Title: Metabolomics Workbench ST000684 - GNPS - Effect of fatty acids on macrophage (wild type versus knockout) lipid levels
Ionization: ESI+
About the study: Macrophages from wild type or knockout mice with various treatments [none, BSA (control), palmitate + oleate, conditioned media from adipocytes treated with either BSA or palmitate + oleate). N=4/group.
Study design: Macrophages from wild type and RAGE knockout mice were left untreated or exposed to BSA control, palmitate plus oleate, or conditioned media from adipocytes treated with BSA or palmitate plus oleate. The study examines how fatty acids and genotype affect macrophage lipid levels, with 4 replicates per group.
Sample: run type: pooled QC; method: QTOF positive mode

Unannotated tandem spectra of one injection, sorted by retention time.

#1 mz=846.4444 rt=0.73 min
119.0855 [12]
135.0804 [5]
281.1385 [11]
295.1178 [3]
397.2014 [4]
413.8929 [1]
415.2106 [100]
432.2376 [42]
846.4413 [16]

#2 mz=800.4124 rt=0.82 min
119.0855 [10]
135.0795 [3]
281.1372 [7]
295.1144 [2]
313.1207 [14]
369.1835 [54]
386.2105 [28]
397.1978 [2]
415.2122 [100]
432.2386 [26]
437.1880 [2]
438.1929 [1]
449.1507 [3]
522.2324 [1]
800.4185 [33]

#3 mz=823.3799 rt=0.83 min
407.1848 [3]
408.1876 [3]
409.1745 [26]
437.1947 [100]
438.1974 [5]
439.2001 [3]
823.3827 [60]

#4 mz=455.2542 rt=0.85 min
59.0632 [18]
335.1924 [1]
420.3106 [1]
420.3321 [1]
437.3701 [1]
438.3265 [2]
438.3533 [1]
455.2547 [100]

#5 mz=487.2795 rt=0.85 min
59.0626 [11]
73.0770 [1]
88.1152 [2]
89.1148 [1]
119.0852 [2]
133.0640 [1]
416.3583 [1]
427.1356 [1]
427.2129 [2]
434.3595 [2]
434.3811 [1]
452.3644 [3]
469.3291 [1]
469.3487 [2]
487.2841 [100]

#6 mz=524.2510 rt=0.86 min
275.0703 [1]
321.0278 [1]
331.1320 [10]
339.0417 [2]
377.0912 [5]
387.1943 [7]
395.1033 [17]
433.1559 [7]
450.1485 [1]
451.1655 [100]
489.3584 [2]
507.2272 [8]
507.3757 [2]

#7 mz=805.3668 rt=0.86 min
391.1864 [18]
407.1819 [2]
421.2211 [6]
437.1946 [100]
805.3777 [45]

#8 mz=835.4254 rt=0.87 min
287.1459 [3]
420.2166 [2]
421.1679 [2]
421.2196 [100]
437.1936 [33]
835.4211 [59]

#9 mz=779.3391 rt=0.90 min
365.1352 [86]
365.2163 [2]
365.2701 [1]
437.1933 [100]
439.2146 [1]
779.3421 [31]

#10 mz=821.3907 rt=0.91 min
407.1829 [100]
407.2760 [1]
437.1936 [100]
479.2403 [2]
821.3882 [50]

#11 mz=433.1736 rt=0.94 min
107.0854 [3]
108.0882 [1]
119.0856 [32]
120.0887 [16]
129.0548 [1]
133.0644 [11]
134.0673 [7]
135.0794 [13]
136.0840 [7]
147.0647 [1]
281.1376 [11]
282.1422 [17]
296.1213 [1]
392.1685 [2]
398.2057 [2]
415.2166 [2]
416.2160 [100]
433.1704 [6]

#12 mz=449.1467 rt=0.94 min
59.0618 [4]
83.0477 [1]
119.0857 [1]
133.0679 [3]
147.1185 [2]
151.0135 [1]
163.0157 [2]
260.9926 [6]
279.2303 [1]
300.2523 [1]
315.0980 [2]
337.0248 [32]
389.3388 [3]
393.0873 [71]
395.2947 [1]
395.3371 [2]
403.3586 [3]
413.3447 [6]
431.3528 [10]
432.2067 [2]
432.3224 [2]
449.1506 [100]

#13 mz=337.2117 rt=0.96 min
59.0626 [100]
119.0873 [2]
133.0646 [9]
142.0812 [2]
157.0975 [3]
159.1175 [6]
167.1495 [1]
187.1190 [3]
201.0602 [2]
223.1680 [1]
227.1927 [2]
279.0826 [2]
291.1844 [1]
291.2692 [2]
295.1731 [2]
295.2119 [3]
305.2371 [1]
319.1910 [3]
319.2673 [4]
320.0931 [2]
320.1737 [3]
337.2148 [74]

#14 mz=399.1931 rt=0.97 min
57.0738 [4]
83.0503 [5]
85.0270 [3]
119.0854 [20]
133.0612 [3]
175.0125 [3]
175.0630 [4]
199.0725 [6]
220.1306 [3]
227.0480 [11]
235.1500 [8]
256.9681 [3]
283.1086 [7]
287.0682 [17]
299.1687 [6]
313.1264 [4]
338.9641 [11]
339.2211 [4]
343.1317 [100]
346.2834 [4]
382.3093 [4]
399.1982 [95]

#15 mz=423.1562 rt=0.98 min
85.0284 [3]
111.0903 [2]
175.0146 [5]
214.9886 [2]
219.1722 [2]
251.0445 [2]
289.1521 [2]
293.0318 [2]
294.0359 [6]
349.0985 [8]
350.0975 [25]
387.3003 [1]
391.2890 [3]
405.1736 [3]
405.3113 [4]
405.3351 [1]
405.3554 [2]
406.1346 [2]
406.1632 [23]
406.3239 [2]
406.3609 [2]
423.1618 [100]

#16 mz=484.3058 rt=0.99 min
88.1125 [30]
133.0846 [4]
263.2058 [2]
273.2590 [3]
277.2137 [2]
279.2331 [2]
287.2371 [2]
291.2290 [3]
317.2523 [3]
327.2028 [10]
331.2628 [3]
371.3402 [2]
385.3492 [4]
387.3192 [2]
389.3423 [11]
395.3309 [7]
403.3570 [51]
413.3418 [44]
431.3525 [82]
449.3632 [64]
467.3716 [86]
484.3060 [100]

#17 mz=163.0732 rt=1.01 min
51.0267 [8]
51.0310 [5]
60.0487 [2]
77.0390 [58]
103.0936 [7]
105.0333 [100]
107.0649 [2]
120.0786 [6]
130.0605 [1]
135.0465 [4]
145.0611 [1]
147.0791 [3]
148.1007 [4]
163.0742 [95]

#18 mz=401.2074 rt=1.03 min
59.0627 [51]
88.1125 [76]
89.0705 [3]
89.1168 [20]
133.0660 [12]
134.0658 [12]
160.1212 [4]
187.1103 [5]
188.1096 [6]
233.1174 [10]
234.1236 [26]
240.1279 [5]
313.1541 [5]
335.1225 [3]
338.1872 [9]
341.0942 [6]
356.9991 [3]
365.3129 [5]
383.3159 [4]
384.1847 [11]
384.2702 [3]
401.2108 [100]

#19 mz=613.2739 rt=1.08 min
279.1249 [2]
301.1422 [19]
335.1241 [100]
335.2610 [1]
449.1859 [2]
510.2191 [1]
540.1189 [2]
596.1647 [13]
613.2738 [19]

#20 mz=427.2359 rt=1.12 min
59.0624 [25]
83.0849 [1]
85.0311 [1]
88.1148 [2]
89.1116 [1]
105.0263 [1]
119.0874 [7]
120.0874 [1]
133.0613 [1]
134.0686 [1]
149.0199 [1]
199.1021 [1]
279.1196 [2]
286.2338 [1]
365.1945 [1]
367.2067 [2]
367.2391 [1]
395.1812 [2]
395.2000 [1]
409.3267 [1]
410.2152 [2]
427.2396 [100]

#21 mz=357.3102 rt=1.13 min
59.0623 [100]
88.1093 [3]
119.0811 [8]
137.0915 [4]
157.1001 [9]
172.0972 [3]
205.1276 [5]
227.0447 [9]
228.0401 [4]
256.9630 [4]
284.1126 [23]
284.1295 [4]
297.2500 [9]
298.2783 [6]
321.2676 [11]
322.2499 [6]
339.2815 [8]
340.1773 [17]
340.1933 [3]
340.3066 [5]
341.0862 [5]
357.3099 [82]

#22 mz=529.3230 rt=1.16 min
59.0633 [10]
133.0872 [1]
280.2384 [1]
289.1760 [1]
349.1825 [1]
350.3174 [3]
409.2570 [1]
434.3558 [1]
456.2913 [2]
458.3647 [1]
471.1662 [2]
476.3796 [3]
476.3986 [2]
483.2635 [1]
494.3160 [1]
494.3849 [10]
494.4117 [3]
503.1890 [2]
511.3815 [1]
512.4022 [18]
516.3218 [4]
529.3298 [100]

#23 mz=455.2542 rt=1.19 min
59.0630 [46]
69.0759 [1]
119.0842 [5]
229.1518 [1]
366.3035 [3]
377.3269 [1]
377.3500 [1]
391.3608 [2]
391.3736 [1]
395.2305 [1]
397.2097 [1]
401.3303 [3]
401.3531 [3]
419.3526 [4]
420.3419 [2]
437.3607 [5]
438.3579 [4]
455.2551 [100]

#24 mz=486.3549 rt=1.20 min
88.1119 [24]
95.0867 [3]
109.1044 [3]
119.0878 [4]
151.1112 [3]
335.1847 [3]
391.3586 [14]
397.3424 [13]
399.2493 [8]
405.3762 [32]
415.3572 [63]
423.3853 [6]
432.3544 [7]
433.3637 [66]
451.3035 [4]
451.3441 [11]
451.3808 [51]
469.2548 [11]
469.3315 [5]
469.3707 [26]
469.3949 [20]
486.3530 [100]

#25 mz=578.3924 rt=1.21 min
104.1071 [2]
184.0736 [14]
451.1638 [1]
502.3276 [7]
520.3403 [100]
578.3948 [14]

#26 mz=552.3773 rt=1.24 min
104.1081 [3]
184.0729 [10]
476.3131 [7]
481.3696 [2]
493.2787 [2]
494.2131 [1]
494.3206 [100]
499.3678 [3]
517.3794 [6]
517.4081 [2]
535.2570 [2]
535.3976 [4]
552.3694 [23]

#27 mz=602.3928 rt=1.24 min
104.1074 [2]
184.0727 [10]
526.3317 [5]
544.3398 [100]
602.3921 [16]

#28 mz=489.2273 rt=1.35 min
59.0620 [23]
119.0871 [6]
120.0878 [2]
135.0761 [1]
136.0824 [1]
249.1056 [1]
281.1366 [1]
392.3371 [3]
415.2142 [2]
416.2139 [6]
416.2383 [1]
418.3658 [2]
429.2502 [1]
431.1620 [1]
431.1894 [2]
436.3987 [2]
454.3510 [2]
454.3806 [2]
471.3613 [2]
472.2311 [1]
472.2771 [13]
489.2280 [100]

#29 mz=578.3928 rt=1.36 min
104.1073 [2]
184.0727 [11]
451.1653 [2]
502.3280 [8]
520.3410 [100]
561.2747 [1]
578.3948 [14]

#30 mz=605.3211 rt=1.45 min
59.0644 [3]
184.0723 [11]
185.0822 [3]
317.1754 [3]
425.1508 [3]
520.3342 [3]
529.3442 [4]
545.3157 [3]
546.3568 [11]
546.3739 [3]
547.3587 [100]
588.4213 [2]
605.3237 [68]

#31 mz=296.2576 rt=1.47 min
121.0279 [3]
149.0229 [100]
205.0866 [17]
279.1595 [18]
296.2588 [6]

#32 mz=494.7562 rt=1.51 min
184.0685 [84]
184.0790 [18]
229.0024 [30]
281.1560 [44]
413.3499 [80]
414.3451 [27]
416.3672 [53]
435.1617 [41]
436.1625 [41]
436.1749 [14]
440.3493 [41]
477.3040 [14]
477.3170 [43]
477.3710 [57]
477.3930 [64]
478.2163 [57]
478.3161 [64]
478.3367 [100]

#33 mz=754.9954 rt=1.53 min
104.1069 [3]
184.0730 [7]
459.2463 [16]
460.2429 [2]
478.3289 [5]
494.7672 [2]
496.3411 [75]
497.3416 [10]
518.3231 [100]
519.3267 [16]
754.9920 [17]

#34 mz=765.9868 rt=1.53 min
104.1070 [2]
459.2488 [26]
460.2526 [3]
496.3374 [1]
518.3218 [100]
519.3280 [14]
765.9925 [18]

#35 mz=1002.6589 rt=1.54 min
104.1072 [1]
184.0734 [1]
459.2435 [2]
478.3294 [2]
496.3410 [16]
497.3460 [2]
507.3702 [1]
510.3520 [1]
518.3237 [11]
519.3256 [2]
534.3007 [1]
755.4982 [1]
991.6756 [58]
992.6877 [15]
999.9568 [1]
1002.6597 [100]

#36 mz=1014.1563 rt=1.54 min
104.1072 [2]
459.2498 [25]
460.2552 [10]
496.3380 [1]
510.3594 [2]
511.3683 [1]
518.3241 [100]
519.3281 [60]
599.4444 [1]
1011.3634 [1]
1011.4205 [2]
1014.1572 [38]

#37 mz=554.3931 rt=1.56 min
104.1075 [3]
184.0729 [14]
478.3297 [10]
496.3394 [100]
554.3939 [13]

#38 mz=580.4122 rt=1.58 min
104.1063 [1]
184.0723 [20]
301.1389 [1]
302.1414 [1]
497.3462 [1]
504.3453 [4]
522.3538 [100]
580.4076 [15]

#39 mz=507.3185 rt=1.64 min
86.0946 [2]
104.1072 [10]
125.0003 [1]
146.9826 [2]
184.0736 [15]
195.0525 [1]
244.9557 [2]
313.2759 [2]
313.2864 [1]
366.2741 [1]
415.2213 [3]
427.3538 [1]
459.2507 [41]
460.2417 [3]
462.2800 [7]
478.3294 [14]
489.3929 [3]
490.3493 [1]
494.7647 [1]
496.3408 [100]
497.3448 [7]
498.3123 [1]

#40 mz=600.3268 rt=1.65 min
89.0606 [10]
104.1073 [4]
133.0857 [25]
177.1126 [15]
184.0729 [6]
221.1383 [6]
265.1639 [4]
327.2048 [4]
371.2278 [5]
415.2545 [100]
437.2030 [22]
459.2479 [30]
518.3221 [80]
540.3019 [11]
544.3437 [16]
583.4427 [52]
598.5424 [3]
600.3250 [85]

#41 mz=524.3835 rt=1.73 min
86.0974 [4]
104.1065 [22]
105.1103 [8]
124.9988 [5]
184.0723 [100]
185.0759 [44]
186.0770 [32]
341.2981 [5]
506.3516 [78]

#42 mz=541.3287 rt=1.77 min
104.1069 [10]
184.0732 [4]
219.1737 [9]
281.2510 [3]
317.2676 [4]
321.2055 [3]
339.2851 [2]
445.2717 [2]
457.2035 [5]
469.3963 [2]
483.3654 [23]
488.4152 [4]
504.3452 [8]
504.3666 [3]
505.4267 [5]
506.4302 [9]
511.7983 [3]
523.3463 [3]
523.4384 [19]
524.4359 [2]
524.4493 [2]
541.3323 [100]

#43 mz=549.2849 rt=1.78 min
59.0625 [9]
104.1068 [2]
124.9968 [1]
133.0621 [1]
184.0724 [14]
185.0761 [4]
229.0020 [1]
337.1958 [1]
415.2088 [1]
435.1615 [1]
437.1701 [1]
437.1988 [2]
491.2206 [1]
531.3671 [6]
531.4200 [1]
531.4406 [2]
532.2728 [2]
532.3705 [1]
547.6309 [1]
549.2858 [100]

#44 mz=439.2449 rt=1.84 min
107.0846 [2]
119.0851 [2]
133.0640 [3]
133.1004 [2]
135.0806 [6]
149.0932 [1]
159.1153 [2]
161.0966 [1]
161.1328 [2]
175.1093 [1]
207.1028 [4]
263.1302 [3]
305.1761 [3]
318.1827 [2]
319.1947 [100]
320.1982 [4]
337.1877 [2]
379.2176 [15]
379.2647 [2]
404.3242 [3]
422.3490 [2]
439.2479 [61]

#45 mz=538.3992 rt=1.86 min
104.1068 [2]
147.0197 [2]
184.0736 [2]
240.1002 [2]
259.0130 [21]
391.3600 [5]
405.3715 [2]
465.1838 [16]
467.3909 [5]
478.1890 [1]
480.2693 [1]
480.3445 [100]
485.2608 [2]
485.3996 [6]
497.2689 [2]
497.2939 [1]
503.4103 [20]
520.4116 [2]
521.1874 [3]
521.2456 [9]
521.4210 [19]
532.3370 [3]

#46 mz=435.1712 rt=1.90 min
57.0744 [1]
82.9907 [2]
117.0087 [6]
135.0222 [1]
147.0192 [4]
159.0192 [1]
165.0313 [12]
183.0407 [17]
198.9914 [1]
215.0820 [1]
228.2817 [1]
229.0027 [50]
319.1983 [2]
334.1562 [1]
379.1068 [8]
389.3295 [2]
399.3195 [1]
417.1571 [2]
417.3352 [1]
417.3545 [2]
418.3387 [3]
435.1658 [100]

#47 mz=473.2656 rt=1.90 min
59.0627 [11]
146.9807 [1]
193.1249 [1]
327.2841 [2]
355.2918 [1]
413.2650 [1]
420.3647 [3]
429.2199 [1]
438.3603 [2]
438.3969 [1]
455.3741 [1]
456.3668 [1]
473.2636 [100]

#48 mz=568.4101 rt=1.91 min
104.1058 [2]
184.0721 [11]
492.3454 [7]
510.3553 [100]
568.4092 [16]

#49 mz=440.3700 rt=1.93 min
88.1131 [3]
180.9827 [5]
319.1943 [24]
320.1992 [92]
321.1848 [3]
359.3273 [5]
377.3387 [22]
380.2142 [11]
380.2280 [7]
387.3213 [30]
387.3382 [12]
397.2776 [5]
404.3645 [6]
405.3189 [5]
405.3398 [45]
422.3007 [4]
422.3500 [4]
423.2546 [10]
423.3189 [11]
423.3419 [14]
423.3722 [7]
440.3757 [100]

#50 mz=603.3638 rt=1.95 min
59.0631 [5]
101.1044 [7]
104.1057 [2]
115.0844 [2]
119.0840 [2]
219.1655 [1]
301.1425 [49]
323.1918 [8]
325.1167 [2]
325.2113 [100]
325.2674 [14]
440.3417 [4]
456.3328 [2]
543.2189 [3]
547.3538 [2]
559.1840 [4]
568.3715 [9]
568.3967 [4]
585.4517 [7]
585.4947 [5]
586.3727 [5]
603.3600 [62]

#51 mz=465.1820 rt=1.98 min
59.0616 [4]
113.0000 [5]
165.0320 [5]
195.0418 [12]
213.0515 [31]
223.1666 [6]
224.1648 [12]
229.0041 [6]
259.0143 [46]
283.1664 [5]
289.2116 [4]
388.3189 [6]
402.3435 [6]
405.2180 [9]
409.1267 [5]
412.3221 [8]
430.3343 [15]
447.1751 [10]
447.3252 [5]
448.2304 [12]
448.3490 [29]
465.1813 [100]

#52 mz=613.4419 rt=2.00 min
125.1090 [2]
166.1283 [2]
279.2327 [3]
301.1446 [3]
335.1257 [10]
376.3610 [2]
405.3722 [3]
406.3784 [2]
415.2210 [2]
435.3513 [2]
436.3404 [3]
436.3625 [2]
531.3884 [2]
553.2489 [6]
553.3178 [2]
560.4449 [1]
560.4791 [13]
577.5101 [3]
578.4915 [41]
595.4225 [2]
596.4974 [21]
613.4432 [100]

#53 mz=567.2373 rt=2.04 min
59.0625 [13]
271.1125 [1]
403.2816 [1]
447.2733 [1]
507.2853 [2]
507.3415 [1]
508.3938 [1]
509.3155 [2]
509.3553 [2]
509.3755 [2]
509.3979 [3]
526.2462 [8]
531.4319 [1]
532.4397 [6]
549.3611 [2]
549.3937 [1]
549.4517 [5]
567.2369 [100]

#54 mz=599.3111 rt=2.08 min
59.0644 [1]
69.0464 [9]
111.0917 [2]
115.0523 [1]
119.0845 [12]
133.0643 [3]
219.1725 [7]
235.1472 [1]
256.0505 [1]
263.1284 [5]
277.1144 [1]
307.1211 [5]
321.2532 [1]
397.1956 [6]
411.1827 [4]
414.1806 [1]
470.2328 [3]
526.2776 [2]
531.2703 [57]
581.4609 [2]
597.3992 [1]
599.3077 [100]

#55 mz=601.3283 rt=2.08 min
69.0469 [1]
71.0612 [14]
119.0819 [1]
133.0883 [1]
415.2597 [1]
416.2553 [1]
531.2824 [1]
532.2701 [1]
533.2736 [3]
533.2946 [2]
583.3748 [1]
583.4736 [1]
601.3236 [100]

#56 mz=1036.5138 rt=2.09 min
119.0850 [4]
133.0642 [1]
263.1263 [2]
307.1162 [2]
397.2001 [6]
411.1814 [3]
489.2221 [1]
506.3583 [1]
531.2734 [100]
547.2712 [3]
548.2997 [42]
1036.5072 [31]

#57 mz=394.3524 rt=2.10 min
89.0609 [17]
107.0720 [2]
133.0861 [17]
151.0968 [4]
177.1123 [6]
195.1228 [100]
377.3277 [67]
394.3556 [51]

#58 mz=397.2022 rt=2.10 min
107.0858 [1]
111.0398 [1]
119.0853 [45]
129.0507 [1]
133.0619 [4]
135.0802 [3]
196.1238 [2]
197.1272 [7]
198.1268 [5]
204.1838 [1]
207.1014 [1]
207.1147 [1]
239.0899 [1]
263.1279 [14]
285.1864 [2]
287.1406 [1]
296.2011 [3]
323.2628 [3]
379.3449 [3]
380.2966 [2]
380.3336 [8]
397.2014 [100]

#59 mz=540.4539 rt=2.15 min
145.0984 [3]
177.1124 [3]
191.1078 [4]
210.1500 [3]
223.1699 [4]
253.1063 [6]
261.1178 [3]
265.2106 [3]
279.2381 [3]
327.2000 [5]
379.2919 [5]
389.3384 [3]
433.3719 [3]
445.3979 [2]
451.3979 [3]
459.4133 [8]
469.4046 [24]
487.4113 [45]
504.4242 [4]
505.4245 [100]
522.4180 [7]
523.4331 [87]

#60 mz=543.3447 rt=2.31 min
86.0949 [1]
104.1066 [7]
162.9468 [2]
184.0715 [1]
236.9850 [1]
240.0975 [2]
316.9489 [1]
323.2232 [1]
329.2260 [1]
341.3060 [4]
447.2191 [1]
447.2809 [2]
459.2177 [4]
484.2657 [1]
503.2489 [2]
504.7984 [1]
504.8172 [1]
506.2937 [3]
506.3644 [14]
513.8115 [5]
514.3101 [1]
543.3458 [100]
